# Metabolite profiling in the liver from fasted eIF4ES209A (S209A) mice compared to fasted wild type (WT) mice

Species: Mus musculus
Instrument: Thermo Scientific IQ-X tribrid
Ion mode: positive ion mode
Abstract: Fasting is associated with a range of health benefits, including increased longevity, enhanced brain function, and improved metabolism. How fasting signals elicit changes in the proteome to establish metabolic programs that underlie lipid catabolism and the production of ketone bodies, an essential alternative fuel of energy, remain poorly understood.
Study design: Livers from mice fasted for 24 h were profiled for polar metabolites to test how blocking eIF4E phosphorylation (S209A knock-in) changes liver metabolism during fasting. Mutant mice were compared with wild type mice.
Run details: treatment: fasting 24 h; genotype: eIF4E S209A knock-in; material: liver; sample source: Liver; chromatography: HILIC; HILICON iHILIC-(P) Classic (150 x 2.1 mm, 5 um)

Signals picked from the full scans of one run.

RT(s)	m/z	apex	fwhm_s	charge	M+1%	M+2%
963	122.006	4.3e4	216	-	-	-
963	328.161	3.1e4	36	-	-	-
963	162.929	2.9e4	146	-	-	-
963	165.051	2.9e4	44	-	-	-
963	112.076	2.9e4	245	-	-	-
971	212.086	4.1e4	24	-	-	-
975	134.071	2.8e4	243	-	-	-
975	116.002	2.7e4	221	-	-	-
979	117.102	5.3e4	218	-	-	-
979	216.067	4.3e4	210	-	-	-
979	122.060	2.8e4	243	-	-	-
986	212.083	4.9e4	238	-	-	-
986	137.065	4.0e4	243	-	-	-
989	194.085	3.4e5	229	-	-	-
989	163.133	1.1e5	245	-	-	-
992	141.051	2.7e4	76	-	-	-
998	214.091	3.1e5	240	-	-	-
998	85.076	2.6e5	79	-	-	-
998	103.087	2.3e5	9	-	-	-
998	88.076	2.0e5	109	-	-	-
998	101.071	2.0e5	126	-	-	-
998	87.092	1.6e5	13	-	-	-
998	114.066	1.6e5	218	-	-	-
998	111.092	1.5e5	243	-	-	-
998	99.055	1.5e5	178	-	-	-
998	279.159	1.2e5	243	-	-	-
998	113.071	9.5e4	243	-	-	-
998	126.103	9.1e4	78	-	-	-
998	84.044	8.9e4	158	-	-	-
998	119.082	8.7e4	14	-	-	-
998	102.055	7.8e4	226	-	-	-
998	126.055	7.4e4	245	-	-	-
998	372.320	7.2e4	237	-	-	-
998	109.076	6.9e4	243	-	-	-
998	140.082	6.5e4	108	-	-	-
998	333.169	6.4e4	188	-	-	-
998	155.154	6.3e4	245	-	-	-
998	117.066	5.9e4	183	-	-	-
998	128.118	5.6e4	14	-	-	-
998	127.087	5.4e4	242	-	-	-
